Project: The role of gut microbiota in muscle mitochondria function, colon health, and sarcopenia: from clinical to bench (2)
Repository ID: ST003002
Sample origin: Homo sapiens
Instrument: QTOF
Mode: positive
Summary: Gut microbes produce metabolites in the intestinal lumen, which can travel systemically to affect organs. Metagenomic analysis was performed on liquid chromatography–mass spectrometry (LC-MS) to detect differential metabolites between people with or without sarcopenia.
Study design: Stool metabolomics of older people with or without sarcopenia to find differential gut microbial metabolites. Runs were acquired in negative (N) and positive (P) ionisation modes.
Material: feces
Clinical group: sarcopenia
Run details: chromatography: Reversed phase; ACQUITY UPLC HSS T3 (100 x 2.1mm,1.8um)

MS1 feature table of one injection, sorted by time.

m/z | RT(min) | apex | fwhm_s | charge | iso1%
424.281 | 8.49 | 3.8e2 | 2 | - | -
229.140 | 8.49 | 3.0e2 | 7 | - | -
313.272 | 8.49 | 3.2e2 | 2 | - | -
392.253 | 8.50 | 6.5e2 | 3 | - | -
262.981 | 8.50 | 6.3e2 | 31 | - | -
400.378 | 8.51 | 5.5e2 | 2 | - | -
398.326 | 8.51 | 3.5e2 | 9 | - | -
457.331 | 8.51 | 2.5e2 | 3 | - | -
415.211 | 8.52 | 1.2e3 | 4 | - | -
437.193 | 8.52 | 1.1e3 | 3 | - | -
321.239 | 8.52 | 6.4e2 | 19 | - | -
332.279 | 8.52 | 4.4e2 | 58 | - | -
124.024 | 8.53 | 7.9e2 | 64 | - | -
158.997 | 8.53 | 3.8e2 | 16 | - | -
541.280 | 8.54 | 4.8e2 | 5 | - | -
496.339 | 8.56 | 8.7e2 | 4 | - | -
80.948 | 8.57 | 3.8e2 | 16 | - | -
338.967 | 8.58 | 3.5e2 | 14 | - | -
570.914 | 8.58 | 2.7e2 | 4 | - | -
325.237 | 8.59 | 5.6e2 | 3 | - | -
347.219 | 8.59 | 5.2e2 | 3 | - | -
515.333 | 8.60 | 3.9e2 | 16 | - | -
291.194 | 8.61 | 4.1e2 | 6 | - | -
229.141 | 8.61 | 3.1e2 | 6 | - | -
157.974 | 8.62 | 6.7e2 | 64 | - | -
333.203 | 8.62 | 6.1e2 | 23 | - | -
328.247 | 8.63 | 3.7e2 | 6 | - | -
337.235 | 8.64 | 9.7e2 | 39 | - | -
526.430 | 8.64 | 2.6e2 | 3 | - | -
245.151 | 8.64 | 1.0e3 | 3 | - | -
475.341 | 8.65 | 3.2e2 | 4 | - | -
444.366 | 8.67 | 5.0e2 | 9 | - | -
313.274 | 8.68 | 3.9e2 | 2 | - | -
907.574 | 8.69 | 8.3e2 | 2 | - | -
399.357 | 8.69 | 7.6e2 | 3 | - | -
492.245 | 8.69 | 5.7e2 | 3 | - | -
498.256 | 8.69 | 5.3e2 | 4 | - | -
591.316 | 8.69 | 5.7e2 | 11 | - | -
591.371 | 8.70 | 4.2e2 | 2 | - | -
570.916 | 8.74 | 2.9e2 | 5 | - | -
320.228 | 8.74 | 2.6e2 | 3 | - | -
425.341 | 8.75 | 4.5e2 | 24 | - | -
104.108 | 8.77 | 5.6e2 | 5 | - | -
346.258 | 8.77 | 3.0e2 | 4 | - | -
317.207 | 8.78 | 6.8e2 | 3 | - | -
424.341 | 8.78 | 3.3e2 | 6 | - | -
599.408 | 8.79 | 3.7e2 | 4 | - | -
280.235 | 8.79 | 2.6e2 | 3 | - | -
207.159 | 8.82 | 3.4e2 | 13 | - | -
600.415 | 8.83 | 6.9e2 | 21 | - | -
501.354 | 8.83 | 5.4e2 | 20 | - | -
522.355 | 8.83 | 3.9e2 | 3 | - | -
601.419 | 8.86 | 3.5e2 | 18 | - | -
449.286 | 8.87 | 3.0e2 | 3 | - | -
409.256 | 8.88 | 1.1e3 | 3 | - | -
303.232 | 8.88 | 5.6e2 | 3 | - | -
375.250 | 8.89 | 3.7e2 | 2 | - | -
343.225 | 8.89 | 3.1e2 | 2 | - | -
351.214 | 8.90 | 4.0e2 | 15 | - | -
296.258 | 8.91 | 3.7e2 | 4 | - | -
502.289 | 8.93 | 7.3e2 | 4 | - | -
515.334 | 8.93 | 4.9e2 | 3 | - | -
89.060 | 8.93 | 3.5e2 | 18 | - | -
457.330 | 8.94 | 2.6e2 | 2 | - | -
163.133 | 8.95 | 5.7e2 | 89 | - | -
455.351 | 8.97 | 4.5e2 | 3 | - | -
328.247 | 8.97 | 2.7e2 | 3 | - | -
427.360 | 8.98 | 6.4e2 | 7 | - | -
186.119 | 8.98 | 2.7e2 | 6 | - | -
94.041 | 8.99 | 5.3e2 | 113 | - | -
349.274 | 8.99 | 4.3e2 | 7 | - | -
526.431 | 8.99 | 2.6e2 | 4 | - | -
320.228 | 9.00 | 3.1e2 | 14 | - | -
499.374 | 9.00 | 2.7e2 | 4 | - | -
130.159 | 9.01 | 4.7e2 | 288 | - | -
407.276 | 9.02 | 3.8e2 | 5 | - | -
617.387 | 9.02 | 3.6e2 | 2 | - | -
158.964 | 9.02 | 3.5e2 | 19 | - | -
298.245 | 9.02 | 3.4e2 | 6 | - | -
515.333 | 9.02 | 3.1e2 | 4 | - | -
438.299 | 9.03 | 5.1e2 | 2 | - | -
544.336 | 9.03 | 1.0e3 | 4 | 1 | 47
414.357 | 9.03 | 2.2e2 | 6 | - | -
368.287 | 9.04 | 6.8e2 | 8 | - | -
457.278 | 9.04 | 3.8e2 | 13 | - | -
457.331 | 9.04 | 2.8e2 | 2 | - | -
280.235 | 9.05 | 2.5e2 | 7 | - | -
559.455 | 9.06 | 5.0e2 | 3 | - | -
315.191 | 9.07 | 6.1e2 | 2 | - | -
591.316 | 9.07 | 4.0e2 | 31 | - | -
253.216 | 9.08 | 8.3e2 | 3 | - | -
618.426 | 9.08 | 7.7e2 | 3 | - | -
452.321 | 9.08 | 6.3e2 | 12 | - | -
271.227 | 9.08 | 5.4e2 | 2 | - | -
353.269 | 9.08 | 3.4e2 | 6 | - | -
311.222 | 9.08 | 2.7e2 | 7 | - | -
81.070 | 9.08 | 2.2e2 | 6 | - | -
431.311 | 9.09 | 3.8e2 | 5 | - | -
351.214 | 9.10 | 3.1e2 | 7 | - | -
510.355 | 9.13 | 3.9e2 | 2 | - | -
393.260 | 9.13 | 5.4e2 | 9 | - | -
501.225 | 9.13 | 3.5e2 | 9 | - | -
425.341 | 9.18 | 1.0e3 | 9 | - | -
158.964 | 9.20 | 3.1e2 | 5 | - | -
358.367 | 9.22 | 1.1e3 | 6 | 1 | 27
502.358 | 9.23 | 5.4e2 | 8 | - | -
383.278 | 9.23 | 4.6e2 | 3 | - | -
262.981 | 9.23 | 3.8e2 | 23 | - | -
186.118 | 9.25 | 3.2e2 | 14 | - | -
205.143 | 9.26 | 9.6e2 | 67 | - | -
461.361 | 9.26 | 4.4e2 | 4 | - | -
579.422 | 9.27 | 5.9e2 | 2 | - | -
280.236 | 9.27 | 2.8e2 | 6 | - | -
557.441 | 9.28 | 4.9e2 | 2 | - | -
320.228 | 9.28 | 3.5e2 | 18 | - | -
457.278 | 9.28 | 2.9e2 | 5 | - | -
452.370 | 9.28 | 3.0e2 | 2 | - | -
304.299 | 9.30 | 4.3e2 | 15 | - | -
298.246 | 9.31 | 2.4e2 | 5 | - | -
104.993 | 9.35 | 1.0e3 | 80 | - | -
532.336 | 9.35 | 9.1e2 | 5 | - | -
158.963 | 9.36 | 3.3e2 | 5 | - | -
395.276 | 9.37 | 4.2e2 | 4 | - | -
497.323 | 9.38 | 4.5e2 | 3 | - | -
207.159 | 9.38 | 3.4e2 | 16 | - | -
618.426 | 9.40 | 5.4e2 | 3 | - | -
481.293 | 9.42 | 3.0e2 | 2 | - | -
351.214 | 9.42 | 2.6e2 | 2 | - | -
289.252 | 9.44 | 6.2e2 | 3 | - | -
570.456 | 9.44 | 2.4e2 | 2 | - | -
411.321 | 9.45 | 9.3e2 | 5 | - | -
398.326 | 9.45 | 4.2e2 | 4 | - | -
209.190 | 9.45 | 3.5e2 | 2 | - | -
307.263 | 9.46 | 4.0e2 | 3 | - | -
281.246 | 9.49 | 3.0e2 | 5 | - | -
395.276 | 9.52 | 3.8e2 | 2 | - | -
501.354 | 9.54 | 5.2e2 | 6 | - | -
337.235 | 9.54 | 4.3e2 | 16 | - | -
443.350 | 9.54 | 4.2e2 | 19 | - | -
107.967 | 9.55 | 7.8e2 | 40 | - | -
301.141 | 9.57 | 1.1e3 | 5 | - | -
526.430 | 9.57 | 3.2e2 | 28 | - | -
400.342 | 9.57 | 2.9e2 | 8 | - | -
149.023 | 9.57 | 8.7e2 | 5 | - | -
298.274 | 9.57 | 5.1e2 | 3 | - | -
279.159 | 9.58 | 5.8e2 | 5 | - | -
229.141 | 9.58 | 3.7e2 | 59 | - | -
307.225 | 9.59 | 3.4e2 | 2 | - | -
351.214 | 9.59 | 3.2e2 | 14 | - | -
349.273 | 9.61 | 4.9e2 | 15 | - | -
80.948 | 9.62 | 4.9e2 | 39 | - | -
570.456 | 9.62 | 2.8e2 | 7 | - | -
395.277 | 9.63 | 6.2e2 | 3 | - | -
369.263 | 9.63 | 5.9e2 | 3 | - | -
423.273 | 9.63 | 4.7e2 | 2 | - | -
335.218 | 9.63 | 4.1e2 | 16 | - | -
457.285 | 9.63 | 2.7e2 | 5 | - | -
286.274 | 9.65 | 8.3e2 | 3 | - | -
320.227 | 9.67 | 3.3e2 | 3 | - | -
281.246 | 9.68 | 3.0e2 | 4 | - | -
427.356 | 9.69 | 3.7e2 | 11 | - | -
482.404 | 9.69 | 2.7e2 | 6 | - | -
529.889 | 9.70 | 6.4e2 | 87 | - | -
207.159 | 9.71 | 3.5e2 | 14 | - | -
344.280 | 9.72 | 5.1e2 | 6 | - | -
371.257 | 9.72 | 6.8e2 | 3 | - | -
298.274 | 9.72 | 3.6e2 | 2 | - | -
526.431 | 9.72 | 3.2e2 | 7 | - | -
697.535 | 9.74 | 6.6e2 | 3 | - | -
366.261 | 9.74 | 4.8e2 | 2 | - | -
456.275 | 9.74 | 3.7e2 | 2 | - | -
505.348 | 9.74 | 3.1e2 | 2 | - | -
359.295 | 9.75 | 1.1e3 | 3 | - | -
428.373 | 9.77 | 1.2e3 | 9 | 1 | 29
620.319 | 9.77 | 6.8e2 | 6 | - | -
589.300 | 9.77 | 5.2e2 | 6 | - | -
588.293 | 9.79 | 6.1e2 | 3 | - | -
158.964 | 9.79 | 4.0e2 | 69 | - | -
350.277 | 9.81 | 4.1e2 | 2 | - | -
207.158 | 9.81 | 2.8e2 | 2 | - | -
427.245 | 9.82 | 3.4e2 | 3 | - | -
265.252 | 9.83 | 1.1e3 | 4 | - | -
80.948 | 9.84 | 5.0e2 | 17 | - | -
645.502 | 9.85 | 1.1e3 | 4 | 1 | 39
445.162 | 9.85 | 8.2e2 | 2 | - | -
394.272 | 9.85 | 5.0e2 | 2 | - | -
352.245 | 9.85 | 4.2e2 | 2 | - | -
501.354 | 9.86 | 5.3e2 | 12 | - | -
639.485 | 9.86 | 4.4e2 | 4 | - | -
623.509 | 9.86 | 4.2e2 | 4 | - | -
393.347 | 9.89 | 1.1e3 | 3 | 1 | 32
415.329 | 9.89 | 9.8e2 | 3 | - | -
350.274 | 9.89 | 7.6e2 | 2 | - | -
620.318 | 9.90 | 6.1e2 | 3 | - | -
457.290 | 9.92 | 6.7e2 | 5 | - | -
588.293 | 9.92 | 3.0e2 | 3 | - | -
263.236 | 9.92 | 4.2e2 | 3 | - | -
81.070 | 9.92 | 3.7e2 | 5 | - | -
417.300 | 9.92 | 2.5e2 | 2 | - | -
98.975 | 9.93 | 6.0e2 | 11 | - | -
647.570 | 9.93 | 4.8e2 | 2 | - | -
330.297 | 9.93 | 3.9e2 | 3 | - | -
306.278 | 9.93 | 3.2e2 | 2 | - | -
589.299 | 9.94 | 4.3e2 | 5 | - | -
229.141 | 9.94 | 3.5e2 | 6 | - | -
333.203 | 9.94 | 2.8e2 | 4 | - | -
570.456 | 9.94 | 2.6e2 | 6 | - | -
207.159 | 9.96 | 3.7e2 | 10 | - | -
732.544 | 9.96 | 3.0e2 | 4 | - | -
553.279 | 9.97 | 4.2e2 | 2 | - | -
427.357 | 9.97 | 3.7e2 | 11 | - | -
454.388 | 9.98 | 2.7e2 | 9 | - | -
104.993 | 9.99 | 6.3e2 | 10 | - | -
427.245 | 9.99 | 5.9e2 | 3 | - | -
305.245 | 9.99 | 5.0e2 | 10 | - | -
279.232 | 9.99 | 3.2e2 | 10 | - | -
688.519 | 10.00 | 5.3e2 | 7 | - | -
524.370 | 10.00 | 5.1e2 | 6 | - | -
445.367 | 10.01 | 7.6e2 | 14 | - | -
644.493 | 10.02 | 8.6e2 | 7 | 1 | 38
163.133 | 10.03 | 4.6e2 | 11 | - | -
570.455 | 10.03 | 2.7e2 | 4 | - | -
439.284 | 10.04 | 3.1e2 | 5 | - | -
441.261 | 10.06 | 5.1e2 | 3 | - | -
605.422 | 10.07 | 4.5e2 | 4 | - | -
461.266 | 10.07 | 3.9e2 | 5 | - | -
253.253 | 10.08 | 4.4e2 | 3 | - | -
337.212 | 10.08 | 4.3e2 | 4 | - | -
316.285 | 10.09 | 8.7e2 | 4 | - | -
619.489 | 10.09 | 6.8e2 | 3 | - | -
513.418 | 10.10 | 5.8e2 | 6 | - | -
429.342 | 10.10 | 5.4e2 | 2 | - | -
561.396 | 10.10 | 5.3e2 | 5 | - | -
485.323 | 10.11 | 4.4e2 | 9 | - | -
406.217 | 10.11 | 2.3e2 | 4 | - | -
517.370 | 10.11 | 8.4e2 | 6 | - | -
455.333 | 10.11 | 8.4e2 | 5 | - | -
407.362 | 10.11 | 5.6e2 | 2 | - | -
466.233 | 10.13 | 3.8e2 | 3 | - | -
473.344 | 10.14 | 1.1e3 | 6 | 1 | 29
305.245 | 10.14 | 4.5e2 | 23 | - | -
589.302 | 10.14 | 3.3e2 | 5 | - | -
611.283 | 10.15 | 3.4e2 | 3 | - | -
283.174 | 10.15 | 2.8e2 | 3 | - | -
89.060 | 10.16 | 4.0e2 | 13 | - | -
104.993 | 10.16 | 3.7e2 | 11 | - | -
570.915 | 10.17 | 2.7e2 | 8 | - | -
445.331 | 10.18 | 4.3e2 | 9 | - | -
98.975 | 10.18 | 3.9e2 | 5 | - | -
239.148 | 10.18 | 3.5e2 | 4 | - | -
408.374 | 10.19 | 4.4e2 | 3 | - | -
151.096 | 10.19 | 3.8e2 | 3 | - | -
380.337 | 10.20 | 1.0e3 | 7 | - | -
423.362 | 10.20 | 5.6e2 | 3 | - | -
407.363 | 10.20 | 5.3e2 | 3 | - | -
163.133 | 10.20 | 4.7e2 | 24 | - | -
297.242 | 10.20 | 3.8e2 | 30 | - | -
385.292 | 10.21 | 9.2e2 | 7 | - | -
195.123 | 10.21 | 4.0e2 | 10 | - | -
341.266 | 10.21 | 3.6e2 | 6 | - | -
461.362 | 10.21 | 4.9e2 | 6 | - | -
443.350 | 10.21 | 4.6e2 | 23 | - | -
499.325 | 10.21 | 3.4e2 | 2 | - | -
207.159 | 10.21 | 2.9e2 | 7 | - | -
228.129 | 10.22 | 4.7e2 | 25 | - | -
570.457 | 10.24 | 2.4e2 | 6 | - | -
419.279 | 10.25 | 4.3e2 | 6 | - | -
466.233 | 10.25 | 3.4e2 | 3 | - | -
80.948 | 10.25 | 3.4e2 | 14 | - | -
589.301 | 10.25 | 3.2e2 | 5 | - | -
373.274 | 10.26 | 9.1e2 | 3 | - | -
579.274 | 10.26 | 4.8e2 | 3 | - | -
574.318 | 10.26 | 1.0e3 | 5 | - | -
557.291 | 10.26 | 4.1e2 | 3 | - | -
469.328 | 10.34 | 3.2e2 | 3 | - | -
336.325 | 10.35 | 8.5e2 | 5 | - | -
369.347 | 10.35 | 5.9e2 | 3 | - | -
419.315 | 10.36 | 6.0e2 | 3 | - | -
376.318 | 10.36 | 5.2e2 | 4 | - | -
295.242 | 10.36 | 4.6e2 | 2 | - | -
391.329 | 10.36 | 2.8e2 | 2 | - | -
441.261 | 10.40 | 6.2e2 | 4 | - | -
403.285 | 10.40 | 3.8e2 | 2 | - | -
421.377 | 10.41 | 5.6e2 | 2 | - | -
89.060 | 10.41 | 2.6e2 | 4 | - | -
539.389 | 10.42 | 4.4e2 | 7 | - | -
525.340 | 10.43 | 4.0e2 | 2 | - | -
560.368 | 10.43 | 3.8e2 | 10 | - | -
207.159 | 10.46 | 2.9e2 | 11 | - | -
537.249 | 10.47 | 7.0e2 | 4 | - | -
223.206 | 10.47 | 4.8e2 | 3 | - | -
229.141 | 10.49 | 3.6e2 | 20 | - | -
501.354 | 10.50 | 3.6e2 | 9 | - | -
319.224 | 10.50 | 2.8e2 | 2 | - | -
566.250 | 10.51 | 4.3e2 | 3 | - | -
439.283 | 10.51 | 3.3e2 | 2 | - | -
533.253 | 10.52 | 8.3e2 | 4 | - | -
567.258 | 10.52 | 6.8e2 | 4 | - | -
532.246 | 10.52 | 3.3e2 | 2 | - | -
579.258 | 10.52 | 3.2e2 | 3 | - | -
357.279 | 10.54 | 6.9e2 | 3 | - | -
746.560 | 10.54 | 4.8e2 | 9 | - | -
377.266 | 10.55 | 7.9e2 | 4 | - | -
463.281 | 10.55 | 4.4e2 | 7 | - | -
427.303 | 10.56 | 7.7e2 | 4 | - | -
279.232 | 10.56 | 3.3e2 | 17 | - | -
455.314 | 10.56 | 2.8e2 | 4 | - | -
423.289 | 10.56 | 2.7e2 | 3 | - | -
459.347 | 10.56 | 2.4e2 | 4 | - | -
429.328 | 10.57 | 2.9e2 | 5 | - | -
702.535 | 10.58 | 9.4e2 | 9 | 1 | 39
606.246 | 10.59 | 1.2e3 | 3 | - | -
607.252 | 10.59 | 9.6e2 | 3 | - | -
163.133 | 10.59 | 2.8e2 | 5 | - | -
663.460 | 10.60 | 5.1e2 | 10 | - | -
395.362 | 10.60 | 3.8e2 | 3 | - | -
418.287 | 10.60 | 3.5e2 | 2 | - | -
607.290 | 10.61 | 5.2e2 | 9 | - | -
335.294 | 10.61 | 3.1e2 | 3 | - | -
429.320 | 10.61 | 3.0e2 | 4 | - | -
575.412 | 10.62 | 9.1e2 | 9 | - | -
348.287 | 10.65 | 9.3e2 | 3 | - | -
571.460 | 10.65 | 1.2e3 | 9 | - | -
576.415 | 10.65 | 3.1e2 | 5 | - | -
532.389 | 10.66 | 4.6e2 | 8 | - | -
158.964 | 10.66 | 3.1e2 | 8 | - | -
283.174 | 10.67 | 3.7e2 | 9 | - | -
531.386 | 10.70 | 1.2e3 | 9 | - | -
602.432 | 10.70 | 5.8e2 | 4 | - | -
89.060 | 10.70 | 4.8e2 | 16 | - | -
620.300 | 10.70 | 3.2e2 | 11 | - | -
151.096 | 10.72 | 5.5e2 | 10 | - | -
163.132 | 10.72 | 2.9e2 | 4 | - | -
660.292 | 10.73 | 1.0e3 | 12 | - | -
439.382 | 10.74 | 1.3e3 | 8 | - | -
195.123 | 10.74 | 5.8e2 | 10 | - | -
239.149 | 10.75 | 5.0e2 | 10 | - | -
540.392 | 10.75 | 4.7e2 | 15 | - | -
661.295 | 10.75 | 3.3e2 | 10 | - | -
469.349 | 10.76 | 4.3e2 | 2 | - | -
429.372 | 10.76 | 3.5e2 | 2 | - | -
367.284 | 10.77 | 4.8e2 | 4 | - | -
355.281 | 10.79 | 8.4e2 | 9 | - | -
350.326 | 10.79 | 8.0e2 | 9 | - | -
616.411 | 10.79 | 3.0e2 | 3 | - | -
459.347 | 10.79 | 2.9e2 | 7 | - | -
377.326 | 10.80 | 6.7e2 | 9 | - | -
429.334 | 10.81 | 3.5e2 | 6 | - | -
551.263 | 10.85 | 4.3e2 | 2 | - | -
618.426 | 10.86 | 4.9e2 | 8 | - | -
616.410 | 10.88 | 3.7e2 | 4 | - | -
435.289 | 10.89 | 9.2e2 | 4 | - | -
181.122 | 10.89 | 5.8e2 | 3 | - | -
617.418 | 10.89 | 4.4e2 | 3 | - | -
615.403 | 10.90 | 4.4e2 | 3 | - | -
163.133 | 10.90 | 3.1e2 | 7 | - | -
94.041 | 10.93 | 5.1e2 | 84 | - | -
548.300 | 10.94 | 1.3e3 | 3 | 1 | 35
314.305 | 10.94 | 3.7e2 | 2 | - | -
158.964 | 10.95 | 3.1e2 | 2 | - | -
439.359 | 10.95 | 4.0e2 | 5 | - | -
352.321 | 10.96 | 3.1e2 | 6 | - | -
457.350 | 10.97 | 7.9e2 | 4 | - | -
637.304 | 10.98 | 1.1e3 | 3 | 1 | 37
659.286 | 10.99 | 8.1e2 | 3 | - | -
427.356 | 10.99 | 3.1e2 | 5 | - | -
279.232 | 11.00 | 3.5e2 | 5 | - | -
429.333 | 11.01 | 4.7e2 | 21 | - | -
615.402 | 11.03 | 3.9e2 | 3 | - | -
469.329 | 11.03 | 3.0e2 | 3 | - | -
599.408 | 11.04 | 8.0e2 | 7 | - | -
435.289 | 11.04 | 5.3e2 | 4 | - | -
353.266 | 11.04 | 6.8e2 | 3 | - | -
616.409 | 11.04 | 4.0e2 | 9 | - | -
609.269 | 11.06 | 4.9e2 | 3 | - | -
499.339 | 11.06 | 4.6e2 | 5 | - | -
459.347 | 11.08 | 8.0e2 | 5 | - | -
598.400 | 11.08 | 3.2e2 | 3 | - | -
409.309 | 11.09 | 3.5e2 | 3 | - | -
513.320 | 11.10 | 4.5e2 | 2 | - | -
629.500 | 11.10 | 4.1e2 | 9 | - | -
281.247 | 11.11 | 2.8e2 | 2 | - | -
399.308 | 11.12 | 3.8e2 | 6 | - | -
87.044 | 11.13 | 5.9e2 | 6 | - | -
347.315 | 11.13 | 5.1e2 | 4 | - | -
181.123 | 11.14 | 8.7e2 | 4 | - | -
716.550 | 11.14 | 3.8e2 | 10 | - | -
672.524 | 11.15 | 6.9e2 | 11 | - | -
158.964 | 11.18 | 3.7e2 | 10 | - | -
628.498 | 11.19 | 1.2e3 | 10 | - | -
589.428 | 11.19 | 3.3e2 | 10 | - | -
417.299 | 11.22 | 1.1e3 | 8 | - | -
376.319 | 11.22 | 6.9e2 | 3 | - | -
336.325 | 11.22 | 3.6e2 | 4 | - | -
585.474 | 11.23 | 5.6e2 | 11 | - | -
536.277 | 11.24 | 6.4e2 | 3 | - | -
608.285 | 11.24 | 3.6e2 | 3 | - | -
483.380 | 11.24 | 3.5e2 | 4 | - | -
541.450 | 11.25 | 6.1e2 | 12 | - | -
239.149 | 11.25 | 4.3e2 | 12 | - | -
